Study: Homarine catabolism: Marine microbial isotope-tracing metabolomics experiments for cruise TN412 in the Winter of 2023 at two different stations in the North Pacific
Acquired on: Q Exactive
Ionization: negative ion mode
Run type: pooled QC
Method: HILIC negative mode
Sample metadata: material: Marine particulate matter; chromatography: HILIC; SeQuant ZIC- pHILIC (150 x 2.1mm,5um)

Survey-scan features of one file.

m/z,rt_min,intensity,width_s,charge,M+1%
165.030,22.61,3.9e4,8,-,-
121.028,22.63,1.2e5,27,-,-
184.937,22.63,9.9e4,15,-,-
151.039,22.63,4.6e4,5,-,-
226.916,22.63,4.1e4,14,-,-
214.081,22.65,1.4e5,65,-,-
144.019,22.65,7.4e4,25,-,-
160.070,22.65,6.3e4,26,-,-
188.082,22.65,6.1e4,18,-,-
240.089,22.65,5.0e4,41,-,-
188.046,22.66,4.2e4,25,-,-
204.089,22.68,1.0e5,27,-,-
243.100,22.68,7.2e4,22,-,-
139.062,22.68,6.9e4,17,-,-
171.138,22.69,5.5e4,8,-,-
152.082,22.69,4.7e4,4,-,-
174.042,22.71,4.9e4,11,-,-
96.969,22.73,8.7e4,48,-,-
149.082,22.73,5.8e4,8,-,-
84.027,22.74,1.7e5,12,-,-
161.083,22.74,1.4e5,33,-,-
92.032,22.74,1.2e5,34,-,-
176.082,22.74,9.6e4,7,-,-
158.072,22.74,8.9e4,12,-,-
125.071,22.74,8.2e4,8,-,-
153.066,22.74,6.8e4,24,-,-
121.059,22.74,5.8e4,20,-,-
215.069,22.74,5.5e4,23,-,-
115.029,22.76,1.5e5,24,-,-
206.068,22.76,6.9e4,24,-,-
188.094,22.76,6.6e4,14,-,-
199.073,22.76,6.4e4,34,-,-
230.068,22.76,6.2e4,21,-,-
238.949,22.76,5.6e4,65,-,-
124.059,22.76,5.3e4,8,-,-
258.100,22.76,4.7e4,6,-,-
122.043,22.76,4.3e4,12,-,-
124.039,22.76,4.3e4,9,-,-
216.052,22.76,4.2e4,10,-,-
162.049,22.76,4.0e4,9,-,-
148.961,22.77,1.7e5,292,-,-
123.067,22.77,6.1e4,25,-,-
119.048,22.77,5.5e4,15,-,-
139.014,22.77,5.3e4,9,-,-
89.023,22.79,5.7e4,16,-,-
190.081,22.79,3.8e4,4,-,-
96.032,22.80,6.0e4,21,-,-
135.055,22.82,2.4e5,36,-,-
188.057,22.82,1.6e5,24,-,-
133.059,22.82,1.4e5,27,-,-
159.030,22.82,1.3e5,27,-,-
181.073,22.82,9.7e4,16,-,-
185.046,22.82,8.9e4,34,-,-
143.035,22.82,8.8e4,34,-,-
93.045,22.82,8.6e4,26,-,-
156.041,22.82,8.2e4,42,-,-
259.095,22.82,6.2e4,7,-,-
176.065,22.82,6.0e4,23,-,-
152.082,22.82,5.2e4,5,-,-
170.047,22.82,5.1e4,11,-,-
161.054,22.82,4.5e4,17,-,-
246.100,22.82,3.9e4,10,-,-
210.059,22.83,1.0e5,22,-,-
244.084,22.83,6.3e4,35,-,-
93.019,22.83,6.2e4,21,-,-
165.066,22.83,6.2e4,13,-,-
145.040,22.83,5.2e4,31,-,-
137.071,22.83,5.1e4,29,-,-
73.016,22.88,4.4e5,10,-,-
61.001,22.88,3.0e5,9,-,-
61.017,22.88,2.4e5,23,-,-
123.067,22.90,5.1e4,18,-,-
112.998,22.90,4.5e4,49,-,-
117.928,22.90,4.4e4,19,-,-
100.985,22.91,1.9e5,4,-,-
180.957,22.91,7.3e4,8,-,-
68.024,22.91,4.6e4,23,-,-
190.062,22.93,9.6e4,35,-,-
156.908,22.93,4.4e4,21,-,-
106.016,22.93,4.4e4,11,-,-
212.018,22.93,4.2e4,44,-,-
226.917,22.93,3.9e4,19,-,-
66.017,22.96,6.2e4,46,-,-
142.061,22.96,4.4e4,6,-,-
234.099,22.97,4.5e4,6,-,-
126.066,22.97,4.1e4,38,-,-
311.398,22.97,4.1e4,5,-,-
76.990,22.99,4.0e5,47,-,-
214.082,22.99,1.2e5,31,-,-
163.070,23.01,4.7e4,21,-,-
61.002,23.02,1.5e5,10,-,-
311.897,23.02,5.4e4,20,-,-
310.898,23.11,5.6e4,18,-,-
312.397,23.11,4.4e4,20,-,-
128.034,23.13,6.7e4,34,-,-
255.923,23.14,4.8e4,18,-,-
193.973,23.16,5.7e4,21,-,-
243.100,23.19,4.1e4,7,-,-
311.398,23.21,4.0e4,16,-,-
151.070,23.21,3.9e4,7,-,-
76.990,23.22,4.0e5,36,-,-
206.068,23.22,6.0e4,20,-,-
120.971,23.22,5.7e4,18,-,-
208.949,23.22,5.6e4,18,-,-
126.038,23.22,3.7e4,20,-,-
192.041,23.24,3.9e4,12,-,-
61.987,23.25,4.5e5,7,-,-
134.981,23.28,2.4e5,465,1,17
61.017,23.28,1.9e5,6,-,-
226.073,23.28,4.8e4,9,-,-
246.100,23.28,4.0e4,16,-,-
151.039,23.30,7.2e4,6,-,-
188.046,23.30,5.2e4,22,-,-
142.061,23.30,4.7e4,18,-,-
64.005,23.30,4.6e4,6,-,-
174.041,23.30,4.2e4,15,-,-
80.024,23.30,4.1e4,5,-,-
148.062,23.30,4.0e4,4,-,-
255.100,23.30,3.7e4,5,-,-
61.001,23.32,3.3e5,26,-,-
106.016,23.32,4.3e4,21,-,-
94.040,23.33,9.8e4,19,-,-
220.084,23.33,7.5e4,8,-,-
221.445,23.33,7.4e4,6,-,-
189.041,23.33,7.2e4,13,-,-
210.078,23.33,4.8e4,9,-,-
178.073,23.33,4.2e4,13,-,-
230.105,23.33,4.2e4,20,-,-
163.025,23.35,4.5e4,12,-,-
142.025,23.35,4.3e4,11,-,-
119.043,23.35,4.3e4,20,-,-
137.071,23.35,3.9e4,23,-,-
192.077,23.38,8.9e4,20,-,-
68.024,23.38,4.4e4,8,-,-
120.027,23.39,3.9e4,10,-,-
92.013,23.42,7.2e4,45,-,-
164.057,23.42,6.3e4,18,-,-
140.046,23.44,3.5e5,36,-,-
139.050,23.44,3.5e5,16,-,-
205.073,23.44,2.1e5,19,-,-
94.004,23.44,2.1e5,19,-,-
132.019,23.44,1.6e5,5,-,-
147.030,23.44,1.5e5,15,-,-
156.056,23.44,1.1e5,4,-,-
232.084,23.44,1.0e5,14,-,-
200.057,23.44,9.5e4,16,-,-
218.068,23.44,8.3e4,20,-,-
165.066,23.44,7.6e4,7,-,-
165.030,23.44,7.2e4,11,-,-
118.004,23.44,7.1e4,7,-,-
208.072,23.44,7.1e4,15,-,-
145.040,23.44,6.4e4,8,-,-
200.094,23.44,5.9e4,6,-,-
174.030,23.44,5.8e4,18,-,-
169.061,23.44,5.7e4,24,-,-
244.084,23.44,5.7e4,19,-,-
215.057,23.44,5.6e4,7,-,-
148.014,23.44,5.1e4,14,-,-
235.083,23.44,4.9e4,11,-,-
246.100,23.44,4.8e4,13,-,-
176.065,23.44,4.6e4,11,-,-
80.013,23.44,4.5e4,11,-,-
153.049,23.44,3.8e4,8,-,-
226.073,23.44,3.7e4,8,-,-
96.044,23.45,5.9e4,21,-,-
157.011,23.45,4.3e4,12,-,-
193.973,23.45,3.8e4,9,-,-
173.977,23.47,3.8e4,23,-,-
88.039,23.49,4.3e4,35,-,-
116.927,23.50,4.3e5,14,-,-
117.928,23.50,6.5e4,27,-,-
152.983,23.50,6.1e4,88,-,-
171.138,23.50,4.5e4,56,-,-
248.966,23.52,6.2e4,24,-,-
133.984,23.55,2.3e5,473,-,-
116.927,23.56,4.0e5,20,-,-
220.944,23.56,5.6e4,50,-,-
215.009,23.56,4.0e4,27,-,-
215.069,23.56,3.8e4,9,-,-
221.943,23.58,4.7e4,11,-,-
311.897,23.59,4.8e4,18,-,-
109.941,23.62,5.3e4,12,-,-
75.993,23.64,3.7e5,513,-,-
174.974,23.64,4.2e4,25,-,-
152.082,23.64,3.8e4,6,-,-
117.020,23.66,9.1e4,14,-,-
126.038,23.67,4.3e4,7,-,-
161.035,23.67,3.8e4,14,-,-
144.019,23.67,3.8e4,8,-,-
61.003,23.69,8.4e4,20,-,-
156.908,23.69,3.8e4,23,-,-
76.987,23.72,4.4e5,7,-,-
96.969,23.72,1.3e5,48,-,-
61.027,23.73,7.3e4,15,-,-
238.949,23.73,4.0e4,13,-,-
178.073,23.75,3.9e4,12,-,-
158.046,23.76,4.6e4,32,-,-
223.083,23.76,4.4e4,26,-,-
255.233,23.76,3.8e4,20,-,-
106.016,23.76,3.8e4,4,-,-
76.990,23.78,3.7e5,6,-,-
185.083,23.78,4.4e4,11,-,-
162.078,23.78,3.7e4,28,-,-
208.072,23.78,3.7e4,6,-,-
123.019,23.79,3.7e5,35,-,-
84.008,23.79,2.0e5,24,-,-
117.020,23.79,8.1e4,9,-,-
124.014,23.79,7.9e4,9,-,-
184.072,23.79,5.4e4,6,-,-
174.030,23.79,4.5e4,17,-,-
64.005,23.79,4.1e4,7,-,-
166.025,23.79,4.0e4,13,-,-
110.024,23.81,2.1e5,18,-,-
121.003,23.81,6.2e4,19,-,-
139.062,23.81,5.4e4,11,-,-
128.045,23.81,5.4e4,35,-,-
206.068,23.81,4.8e4,16,-,-
140.034,23.81,4.7e4,19,-,-
164.065,23.81,4.6e4,9,-,-
219.052,23.81,4.4e4,6,-,-
126.066,23.81,3.9e4,4,-,-
193.972,23.81,3.8e4,5,-,-
99.008,23.82,4.7e4,9,-,-
152.082,23.82,4.0e4,8,-,-
198.052,23.82,4.0e4,7,-,-
197.068,23.82,4.0e4,13,-,-
153.030,23.84,1.4e5,19,-,-
221.068,23.84,6.3e4,16,-,-
88.039,23.84,5.4e4,9,-,-
142.025,23.84,5.1e4,15,-,-
93.019,23.84,5.0e4,20,-,-
169.061,23.84,5.0e4,24,-,-
109.014,23.84,4.7e4,27,-,-
151.070,23.84,4.5e4,8,-,-
157.061,23.84,4.0e4,21,-,-
235.084,23.84,3.9e4,9,-,-
110.037,23.84,3.8e4,17,-,-
212.132,23.84,3.7e4,44,-,-
122.071,23.86,4.5e4,27,-,-
176.082,23.86,4.4e4,20,-,-
231.089,23.86,4.1e4,6,-,-
153.041,23.86,3.9e4,14,-,-
99.044,23.86,3.6e4,11,-,-
120.027,23.87,3.9e4,7,-,-
94.040,23.90,7.3e4,6,-,-
144.019,23.90,4.0e4,11,-,-
61.988,23.90,3.7e4,7,-,-
244.084,23.93,4.5e4,22,-,-
230.967,23.93,3.8e4,21,-,-
66.017,23.95,4.6e4,6,-,-
102.988,23.98,3.9e4,6,-,-
100.984,23.99,2.3e5,11,-,-
63.999,23.99,8.4e4,74,-,-
215.057,23.99,4.4e4,9,-,-
322.919,24.01,3.9e4,13,-,-
84.021,24.01,3.9e4,14,-,-
93.008,24.02,3.9e5,15,-,-
133.040,24.02,2.0e5,5,-,-
258.422,24.02,3.7e4,6,-,-
117.019,24.04,8.9e4,10,-,-
64.018,24.04,5.0e4,10,-,-
230.068,24.04,4.7e4,31,-,-
107.037,24.06,4.9e4,12,-,-
103.029,24.06,4.2e4,6,-,-
198.956,24.07,6.4e4,46,-,-
80.024,24.07,4.1e4,9,-,-
99.008,24.07,3.8e4,7,-,-
158.072,24.07,3.8e4,7,-,-
76.990,24.09,3.5e5,16,-,-
304.921,24.09,6.7e4,14,-,-
195.052,24.09,5.5e4,30,-,-
184.062,24.09,4.4e4,13,-,-
173.977,24.09,4.2e4,35,-,-
184.072,24.09,3.8e4,19,-,-
238.949,24.10,1.2e5,18,-,-
248.922,24.10,1.1e5,10,-,-
301.905,24.10,5.7e4,10,-,-
188.046,24.10,5.5e4,21,-,-
147.019,24.10,4.3e4,25,-,-
126.066,24.10,4.2e4,18,-,-
109.941,24.10,4.1e4,17,-,-
117.020,24.12,6.9e4,12,-,-
277.918,24.12,4.8e4,12,-,-
354.887,24.13,5.7e4,7,-,-
121.003,24.13,5.4e4,10,-,-
151.014,24.13,4.1e4,5,-,-
100.003,24.15,2.5e5,35,-,-
83.032,24.15,5.9e4,26,-,-
138.038,24.15,5.5e4,9,-,-
142.025,24.15,4.9e4,20,-,-
113.023,24.15,4.3e4,20,-,-
345.888,24.16,1.1e5,13,-,-
239.923,24.16,8.3e4,14,-,-
325.892,24.16,7.7e4,9,-,-
321.901,24.16,6.2e4,9,-,-
268.918,24.16,6.1e4,15,-,-
117.029,24.16,4.7e4,11,-,-
206.068,24.16,4.2e4,9,-,-
174.041,24.16,3.8e4,11,-,-
197.068,24.16,3.8e4,8,-,-
219.052,24.16,3.7e4,16,-,-
80.964,24.18,4.4e5,9,-,-
61.002,24.18,1.1e5,9,-,-
153.041,24.18,5.2e4,14,-,-
396.872,24.18,5.0e4,6,-,-
198.078,24.18,4.6e4,11,-,-
61.004,24.18,4.6e4,7,-,-
84.021,24.18,4.6e4,9,-,-
89.013,24.19,1.3e5,8,-,-
292.906,24.19,1.2e5,6,-,-
431.856,24.19,1.2e5,5,-,-
451.852,24.19,7.7e4,8,-,-
599.799,24.19,4.3e4,6,-,-
92.049,24.21,1.3e5,126,-,-
259.920,24.21,9.2e4,12,-,-
365.884,24.21,7.8e4,6,-,-
407.869,24.21,7.5e4,6,-,-
125.071,24.21,6.0e4,41,-,-
139.062,24.21,4.2e4,17,-,-
398.870,24.22,1.1e5,9,-,-
537.820,24.22,7.6e4,7,-,-
61.036,24.22,6.7e4,24,-,-
165.030,24.22,6.0e4,19,-,-
144.019,24.22,5.0e4,14,-,-
176.082,24.22,4.8e4,8,-,-
484.837,24.24,1.1e5,12,-,-
255.233,24.24,1.0e5,7,-,-
196.072,24.24,6.8e4,40,-,-
163.051,24.24,6.7e4,16,-,-
207.088,24.24,6.4e4,17,-,-
643.789,24.24,6.0e4,8,-,-
504.834,24.24,5.4e4,8,-,-
95.060,24.24,4.2e4,7,-,-
171.040,24.24,4.1e4,31,-,-
93.033,24.25,2.4e5,205,-,-
590.803,24.25,9.9e4,10,-,-
133.059,24.25,9.1e4,7,-,-
114.985,24.25,7.9e4,13,-,-
151.039,24.25,4.9e4,19,-,-
80.024,24.25,4.5e4,6,-,-
212.131,24.25,4.4e4,18,-,-
283.638,24.25,4.3e4,107,-,-
112.027,24.25,4.1e4,7,-,-
212.235,24.25,3.9e4,6,-,-
87.044,24.27,3.0e5,10,-,-
170.056,24.27,1.0e5,14,-,-
192.041,24.27,7.4e4,31,-,-
220.084,24.27,6.2e4,8,-,-
223.083,24.27,6.1e4,9,-,-
169.061,24.27,5.9e4,8,-,-
164.065,24.27,5.4e4,21,-,-
158.975,24.27,4.7e4,6,-,-
78.918,24.29,6.4e4,41,-,-
107.037,24.29,5.9e4,12,-,-
204.089,24.29,4.6e4,12,-,-
226.920,24.29,4.3e4,12,-,-
156.942,24.30,1.9e5,17,-,-
674.778,24.32,1.4e5,11,-,-
222.915,24.33,1.6e5,12,-,-
209.068,24.33,7.3e4,21,-,-
286.923,24.35,3.6e5,20,-,-
390.870,24.35,1.2e5,6,-,-
61.027,24.35,1.1e5,18,-,-
353.895,24.35,8.6e4,6,-,-
136.014,24.36,1.5e5,5,-,-
203.057,24.36,1.2e5,26,-,-
194.057,24.36,1.2e5,14,-,-
102.055,24.36,7.0e4,20,-,-
248.927,24.38,1.6e5,15,-,-
251.421,24.38,1.4e5,8,-,-
328.879,24.38,1.3e5,9,-,-
516.333,24.38,1.2e5,6,-,-
226.054,24.39,1.7e5,9,-,-
378.873,24.41,2.5e5,14,-,-
177.946,24.41,2.0e5,7,-,-
79.029,24.41,1.8e5,23,-,-
158.035,24.41,1.8e5,3,-,-
291.895,24.41,1.3e5,8,-,-
93.028,24.41,1.1e5,8,-,-
352.894,24.42,4.5e5,15,-,-
127.014,24.42,1.7e5,8,-,-
112.050,24.42,1.1e5,10,-,-
168.041,24.44,2.3e5,32,-,-
101.023,24.44,1.4e5,30,-,-
100.003,24.46,3.4e5,24,-,-
94.004,24.46,3.3e5,12,-,-
112.003,24.46,2.8e5,14,-,-
149.035,24.46,2.8e5,27,-,-
116.034,24.46,2.3e5,8,-,-
71.013,24.46,2.1e5,23,-,-
115.014,24.46,2.1e5,23,-,-
147.030,24.46,1.7e5,19,-,-
96.056,24.46,1.7e5,15,-,-
132.019,24.46,1.7e5,12,-,-
96.019,24.46,1.6e5,16,-,-
129.091,24.46,1.6e5,34,-,-
376.882,24.46,1.5e5,14,-,-
115.050,24.46,1.5e5,13,-,-
80.013,24.46,1.3e5,11,-,-
262.908,24.46,1.2e5,13,-,-
